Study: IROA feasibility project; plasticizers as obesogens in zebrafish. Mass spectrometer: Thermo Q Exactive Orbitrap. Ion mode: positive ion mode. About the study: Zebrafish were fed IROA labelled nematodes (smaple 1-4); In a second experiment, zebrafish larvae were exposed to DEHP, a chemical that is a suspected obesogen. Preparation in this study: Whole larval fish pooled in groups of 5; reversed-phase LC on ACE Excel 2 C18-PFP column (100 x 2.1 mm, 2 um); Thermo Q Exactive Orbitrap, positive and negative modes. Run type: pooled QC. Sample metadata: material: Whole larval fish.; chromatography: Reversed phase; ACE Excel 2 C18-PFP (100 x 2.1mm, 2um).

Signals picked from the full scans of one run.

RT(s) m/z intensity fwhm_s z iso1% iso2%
592 272.185 1.6e5 2 1 13 -
592 154.079 1.5e5 2 2 22 -
593 318.227 2.3e5 2 1 17 -
593 273.169 6.5e5 2 1 14 -
593 295.150 9.8e5 2 1 15 -
594 171.138 3.2e5 2 1 12 -
594 153.127 2.3e5 2 1 13 -
594 216.159 2.2e5 3 1 12 -
594 89.507 1.7e5 2 - - -
594 363.217 1.2e6 2 1 24 4
594 209.117 2.7e5 5 1 14 -
594 174.067 1.9e5 3 2 19 -
594 262.625 1.4e5 2 2 51 -
595 244.154 3.9e5 4 1 13 -
595 171.102 2.1e5 3 1 12 -
595 232.155 2.0e5 3 1 13 -
595 168.067 1.4e5 2 2 17 -
595 189.112 4.2e5 2 1 11 -
595 155.059 1.5e5 2 2 12 -
595 89.507 1.5e5 1 - - -
595 147.062 1.7e5 3 - - -
595 113.096 3.3e5 2 1 8 -
595 173.117 2.9e5 2 1 10 -
595 95.086 1.6e5 3 - - -
596 277.141 2.7e5 2 1 14 -
596 237.147 2.3e5 2 1 16 -
596 293.135 1.5e5 3 1 19 -
596 151.075 4.4e5 2 1 9 -
597 296.070 3.8e5 3 1 14 -
597 157.122 7.3e5 2 1 11 3
597 152.016 5.8e5 3 1 8 5
597 139.111 5.1e5 2 1 10 -
598 223.169 2.5e5 4 1 17 -
598 167.085 2.4e5 2 1 12 -
598 139.039 1.6e5 3 1 9 -
598 192.099 1.2e6 2 1 10 -
598 187.144 4.4e5 2 1 8 -
598 134.054 3.5e5 2 - - -
598 166.076 2.4e5 2 2 18 -
598 146.064 2.4e5 2 - - -
598 293.076 1.9e5 2 1 15 -
598 249.091 1.7e5 2 1 12 -
599 89.507 1.7e5 4 - - -
599 153.091 1.4e5 6 - - -
599 201.112 1.4e5 3 - - -
600 95.086 1.6e5 2 - - -
600 216.159 4.5e5 2 1 13 -
600 113.096 3.3e5 2 1 7 -
600 89.507 1.6e5 3 - - -
600 274.200 1.4e5 2 - - -
600 139.018 1.7e5 90 - - -
600 229.143 1.1e6 2 1 14 -
600 251.124 1.1e6 2 1 12 -
600 211.133 5.4e5 2 1 15 -
600 193.122 1.6e5 2 - - -
600 384.099 1.6e5 2 1 20 -
601 362.117 5.9e5 2 1 23 -
601 271.153 2.3e5 2 1 16 -
601 357.574 1.7e5 2 2 38 -
601 601.209 1.6e5 3 - - -
601 151.544 1.2e6 3 2 15 -
601 245.045 9.7e5 2 2 26 -
601 305.044 2.2e5 3 1 20 -
601 107.049 2.2e5 2 1 7 -
601 248.052 2.1e5 2 - - -
601 152.561 2.0e5 3 2 27 -
601 141.518 1.6e5 3 - - -
601 320.088 1.5e5 2 1 11 -
601 401.101 1.3e5 2 1 25 -
601 123.044 1.3e6 2 1 8 -
601 119.049 8.6e5 2 1 8 -
601 223.049 7.5e5 2 2 20 -
601 147.044 6.3e5 2 1 9 27
601 140.036 5.0e5 3 - - -
601 131.031 2.1e5 3 - - -
601 372.157 2.1e5 2 1 26 30
601 201.054 1.9e5 2 2 15 -
601 150.523 1.7e5 3 - - -
601 293.136 1.5e5 2 1 11 -
601 173.117 5.4e5 3 1 13 -
601 258.169 2.7e5 2 1 13 -
601 160.550 2.3e5 2 - - -
601 172.057 2.2e5 3 - - -
601 224.127 2.1e5 2 1 16 -
601 361.106 1.9e5 3 - - -
601 326.096 1.5e5 2 - - -
601 346.069 1.5e5 2 1 10 -
601 263.125 1.4e5 3 - - -
601 241.142 3.2e5 4 1 18 -
601 607.224 2.9e5 2 1 36 -
602 127.112 6.4e5 2 1 11 -
602 147.062 2.9e5 3 - - -
602 156.068 1.8e5 2 - - -
602 249.109 4.1e5 2 1 16 -
602 281.135 1.5e5 4 1 14 -
602 230.175 2.2e5 2 1 14 -
603 169.122 5.5e5 3 1 11 -
603 209.115 4.8e5 2 1 11 -
603 212.164 1.3e5 2 - - -
603 213.148 1.3e5 4 - - -
603 187.133 8.2e5 2 1 11 -
603 227.128 4.6e5 3 1 14 -
603 154.070 2.1e5 2 2 21 -
603 123.117 1.9e5 2 1 9 -
604 162.076 1.7e5 2 - - -
604 202.144 2.8e5 2 1 10 -
604 177.127 2.9e5 2 1 13 -
604 82.537 3.7e5 46 - - -
604 89.507 1.7e5 4 - - -
605 112.018 2.9e5 235 - - -
605 223.169 2.9e5 3 1 17 -
605 201.112 2.6e5 2 1 9 -
605 333.155 2.3e5 2 1 20 -
605 237.109 1.6e5 3 - - -
605 137.096 1.4e5 3 - - -
605 206.567 1.4e5 2 - - -
606 361.200 1.8e5 2 1 23 -
606 209.081 2.5e5 2 1 12 -
606 259.153 2.1e5 2 1 14 -
606 171.102 2.0e5 3 1 10 -
607 312.216 1.9e5 2 1 19 -
607 82.022 1.9e5 52 - - -
607 243.158 2.7e5 3 - - -
607 377.185 2.0e5 2 1 22 -
608 92.522 3.1e5 57 - - -
608 94.045 6.8e5 203 1 2 -
609 179.060 3.0e5 2 2 18 -
609 261.109 2.3e5 3 - - -
609 158.546 2.2e5 2 2 16 -
609 286.201 1.5e5 2 1 23 -
609 162.076 1.4e5 2 - - -
609 254.138 1.1e6 2 1 15 -
609 219.101 5.1e5 2 1 12 -
609 191.106 4.8e5 3 1 13 -
609 259.094 2.4e5 2 1 14 -
609 167.552 2.3e5 2 2 16 -
609 89.507 1.6e5 3 - - -
610 111.020 7.2e5 260 - - -
610 104.030 4.4e5 42 - - -
610 229.143 2.8e5 3 1 12 -
610 323.145 1.6e5 3 1 17 -
611 311.146 2.0e5 2 1 17 -
611 213.146 2.6e5 3 1 11 -
611 199.133 2.6e5 3 1 12 -
611 217.144 1.5e5 2 1 15 -
612 191.164 2.4e5 2 1 11 -
612 157.085 1.1e6 2 1 9 -
612 79.018 4.7e5 3 - - -
612 306.226 3.2e5 2 1 18 -
612 292.212 1.5e5 2 1 15 -
613 179.580 9.1e5 2 2 16 -
613 278.197 8.6e5 2 1 15 2
613 175.096 5.4e5 2 1 8 -
613 300.216 2.0e5 2 1 19 -
613 225.148 2.0e5 2 1 13 -
613 280.143 2.0e5 2 2 34 -
613 340.143 1.5e5 3 1 14 -
613 156.042 1.6e5 26 - - -
614 229.143 3.4e5 2 1 12 -
616 310.200 3.1e5 4 - - -
617 243.158 1.3e6 2 1 15 2
617 261.169 7.6e5 2 1 17 -
617 283.151 3.8e5 2 1 18 -
617 191.088 1.6e5 2 2 27 -
617 170.575 2.1e5 2 2 17 -
617 295.152 1.5e5 3 1 16 -
618 89.507 1.6e5 8 - - -
620 164.070 2.6e5 2 1 11 -
620 91.054 1.7e5 2 1 8 -
620 141.091 1.6e5 3 1 7 -
620 293.136 1.2e6 2 1 15 -
620 271.153 6.9e5 2 1 15 -
621 170.575 1.4e5 2 - - -
621 243.158 8.8e5 2 1 14 -
621 261.169 5.0e5 2 1 14 -
621 283.151 2.8e5 2 1 13 -
621 432.310 1.6e5 2 1 30 -
621 191.088 1.5e5 2 2 19 -
622 332.242 2.4e5 2 1 20 -
622 308.164 1.7e5 2 1 31 -
622 171.138 5.8e5 2 1 11 -
622 153.127 3.1e5 2 1 11 -
622 225.148 1.7e5 3 1 15 -
622 89.507 1.6e5 12 - - -
622 229.143 1.6e5 4 1 10 -
622 305.196 3.2e5 2 1 15 -
623 327.177 1.9e5 3 1 16 -
623 256.190 1.4e5 2 1 15 -
623 213.575 2.3e5 2 2 21 -
623 347.171 6.1e5 2 1 18 -
623 215.127 4.1e5 2 1 14 -
623 364.197 2.7e5 2 1 20 -
623 369.152 1.9e5 2 1 17 -
624 129.091 1.7e5 2 - - -
625 311.146 1.7e5 3 1 16 -
625 257.225 4.0e5 2 1 20 -
627 140.068 1.2e6 4 1 6 -
627 157.567 1.0e6 2 2 15 -
627 135.117 6.8e5 2 1 10 -
627 236.117 5.2e5 1 2 25 -
627 239.125 4.5e5 2 1 11 -
627 181.122 4.1e5 2 1 15 -
627 189.589 3.9e5 2 2 17 -
627 148.562 3.6e5 2 - - -
627 171.138 3.3e5 2 1 12 -
627 250.144 2.8e5 2 1 16 -
627 296.117 2.7e5 2 1 17 -
627 383.204 1.7e5 1 1 17 -
627 163.111 1.5e5 2 1 13 -
627 161.086 1.4e5 2 2 26 -
628 123.080 2.9e5 4 - - -
628 466.317 6.2e5 2 1 28 6
628 79.018 4.2e5 14 - - -
628 448.304 1.9e5 2 1 35 -
628 273.148 1.7e5 2 2 29 -
628 430.297 1.5e5 2 1 34 -
628 271.206 4.7e5 2 1 18 -
629 427.264 7.3e5 2 1 22 5
629 274.200 6.3e5 2 1 19 -
629 260.185 3.1e5 2 1 15 -
629 405.284 1.9e5 2 1 23 -
629 211.133 1.1e6 2 1 13 1
629 175.075 6.7e5 2 2 18 -
629 246.169 6.0e5 2 - - -
630 163.567 1.6e5 3 2 17 -
630 155.106 1.2e6 2 1 10 -
630 322.180 2.8e5 2 1 30 -
630 173.117 2.5e5 2 1 11 -
630 147.062 1.9e5 2 - - -
631 263.126 3.5e5 4 1 15 -
632 241.142 6.4e5 4 1 14 -
632 223.133 2.2e5 3 1 13 -
632 237.102 1.1e6 2 1 15 2
632 259.084 6.1e5 2 1 15 -
633 255.158 2.2e5 4 - - -
633 310.200 9.1e5 2 1 17 2
634 130.065 4.8e5 2 1 11 -
635 226.180 1.1e6 2 1 13 -
635 266.172 5.0e5 2 1 15 -
635 223.093 1.7e5 3 1 13 -
635 201.112 3.1e5 3 1 11 -
635 218.138 1.4e5 3 - - -
636 191.107 2.6e5 2 1 14 -
636 427.265 4.4e5 3 1 23 4
636 226.143 1.5e5 3 1 14 -
636 387.274 1.6e5 2 1 26 -
637 273.169 6.4e5 2 1 14 -
637 323.145 3.0e5 4 1 17 -
637 243.158 3.8e5 2 1 15 -
637 225.147 1.9e5 2 - - -
637 295.151 1.6e5 3 1 16 -
638 265.141 1.8e5 3 1 14 -
638 157.122 2.8e5 3 1 10 -
638 371.188 1.5e5 2 1 20 -
638 185.117 1.3e6 2 1 10 -
638 162.067 1.3e6 2 2 16 -
638 227.164 6.4e5 2 1 13 -
638 171.102 2.5e5 3 1 9 -
639 225.109 7.1e5 2 1 10 -
639 125.096 4.7e5 2 1 10 -
639 150.559 3.8e5 2 2 12 -
639 153.091 2.6e5 3 1 12 -
639 432.310 3.2e5 2 1 30 -
639 414.298 2.1e5 2 1 26 -
639 450.322 1.6e5 2 1 39 -
640 310.200 2.4e5 3 1 17 -
640 361.184 3.6e5 2 1 20 -
640 378.212 2.0e5 3 1 21 -
640 151.075 2.5e5 3 1 9 -
640 215.127 2.0e5 3 1 13 -
641 89.507 1.4e5 2 - - -
642 166.122 2.3e5 2 1 11 -
642 184.133 2.1e5 2 1 9 -
643 387.202 3.2e5 2 1 19 -
644 302.232 3.8e5 2 1 19 -
644 199.180 1.5e5 2 1 15 -
644 113.036 1.5e5 4 - - -
644 185.569 1.5e5 3 - - -
644 79.018 6.4e5 3 - - -
644 321.245 3.1e5 3 1 16 -
644 295.164 1.8e5 2 - - -
644 166.075 1.8e5 2 - - -
644 593.324 1.3e6 2 1 30 6
644 169.594 5.3e5 2 2 30 -
644 354.158 3.6e5 3 - - -
644 153.091 2.5e5 2 - - -
644 107.085 1.7e5 2 - - -
644 200.093 1.4e5 2 - - -
645 125.096 1.3e6 2 1 9 -
645 313.143 6.8e5 2 1 17 -
645 587.311 6.5e5 2 1 33 7
645 239.164 6.1e5 2 1 16 -
645 319.149 3.8e5 2 1 22 -
645 143.106 2.9e5 2 1 5 -
645 306.226 8.9e5 3 1 17 -
645 361.184 7.3e5 2 1 23 -
645 378.212 3.5e5 2 1 25 -
645 97.101 1.9e5 2 - - -
645 221.153 1.4e5 2 - - -
645 229.143 5.8e5 2 - - -
645 383.167 3.2e5 2 1 18 -
645 273.169 2.5e5 2 1 9 -
645 247.154 1.7e5 2 - - -
645 157.069 1.7e5 3 - - -
645 175.080 1.8e5 2 2 33 -
645 108.536 1.5e5 3 - - -
645 79.018 6.4e5 1 - - -
645 111.541 4.5e5 4 - - -
645 201.149 2.8e5 2 1 13 -
646 224.127 1.8e5 2 1 17 -
646 253.143 1.7e5 3 1 17 -
646 140.068 1.0e6 39 - - -
646 129.091 2.1e5 2 - - -
646 156.042 1.5e5 39 - - -
647 211.097 7.7e5 2 1 12 -
647 311.146 1.6e5 2 1 17 -
648 82.537 3.2e5 7 - - -
648 70.013 5.6e5 41 - - -
648 218.153 4.3e5 3 1 15 -
648 89.507 1.5e5 7 - - -
648 165.091 1.7e5 3 - - -
649 327.141 1.9e5 2 1 16 -
649 231.158 1.5e5 2 1 13 -
649 213.148 5.2e5 2 1 14 -
650 275.184 1.1e6 2 1 15 2
650 177.583 2.9e5 2 2 17 -
650 198.096 2.5e5 2 2 19 -
651 193.122 1.5e5 4 1 12 -
652 201.148 2.5e5 2 1 14 -
652 378.212 5.8e5 2 1 19 4
652 229.143 1.2e6 2 1 13 -
652 361.184 7.3e5 2 1 22 4
652 220.583 2.8e5 2 2 21 -
652 173.081 2.7e5 2 1 10 -
652 200.069 1.7e5 2 2 16 -
653 383.167 4.4e5 2 1 19 -
653 317.149 2.0e5 2 1 21 -
653 187.126 2.9e5 3 - - -
653 199.108 2.2e5 2 1 11 -
653 127.056 2.0e5 3 - - -
653 254.136 1.2e6 2 1 13 -
653 112.076 1.1e6 2 1 7 -
653 86.097 9.7e5 2 1 5 -
653 147.068 9.6e5 3 - - -
653 115.047 2.5e5 3 - - -
653 136.062 2.4e5 2 - - -
653 148.550 2.4e5 2 - - -
653 215.578 2.2e5 2 2 27 -
653 106.041 1.4e5 3 - - -
653 147.570 1.4e5 3 - - -
653 124.052 4.5e5 2 - - -
653 507.266 3.3e5 2 1 26 6
653 169.063 3.0e5 2 2 16 -
653 276.117 2.2e5 2 1 14 -
653 311.127 2.0e5 3 1 13 -
653 157.555 1.7e5 2 - - -
653 255.065 1.6e5 3 1 11 -
654 297.166 7.6e5 2 1 18 -
654 275.124 2.0e5 2 - - -
654 275.184 7.3e5 2 - - -
654 253.142 2.8e5 2 - - -
654 177.583 1.5e5 2 2 23 -
654 198.096 1.4e5 2 2 28 -
654 89.507 1.4e5 2 - - -
655 92.522 2.5e5 30 - - -
656 241.142 2.0e5 3 1 13 -
656 261.109 1.9e5 3 1 14 -
657 82.537 3.1e5 54 - - -
658 268.225 1.9e5 3 1 20 -
658 331.248 1.3e6 2 1 20 3
658 295.227 8.3e5 2 1 19 2
658 205.614 3.3e5 2 2 21 -
658 353.228 2.9e5 2 1 20 -
658 313.236 2.7e5 2 1 21 -
658 226.128 1.9e5 2 2 27 -
658 89.507 1.4e5 7 - - -
659 104.107 4.0e5 2 1 7 -
659 512.337 3.9e5 2 1 28 6
659 243.158 2.7e5 3 1 15 -
660 202.216 3.4e5 2 1 14 -
660 231.158 5.6e5 2 1 12 -
660 213.148 2.9e5 2 1 13 -
660 176.083 2.1e5 2 2 17 -
660 357.190 1.3e5 2 1 21 -
661 375.199 5.2e5 2 1 20 3
661 207.078 1.6e5 2 2 18 -
661 392.226 3.0e5 2 1 23 -
661 327.141 2.2e5 3 1 15 -
661 397.183 1.7e5 2 1 18 -
661 181.057 8.3e5 2 2 18 -
661 241.107 7.4e5 2 1 14 -
661 181.086 7.1e5 2 1 10 -
661 416.316 3.1e5 2 1 31 -
661 201.570 2.4e5 2 2 23 -
662 448.304 2.9e5 2 1 33 4
663 314.232 2.8e5 2 1 20 -
663 261.109 3.6e5 2 1 14 -
664 155.107 3.9e5 3 1 10 -
664 109.101 2.2e5 3 1 8 -
664 173.117 1.4e5 3 1 13 -
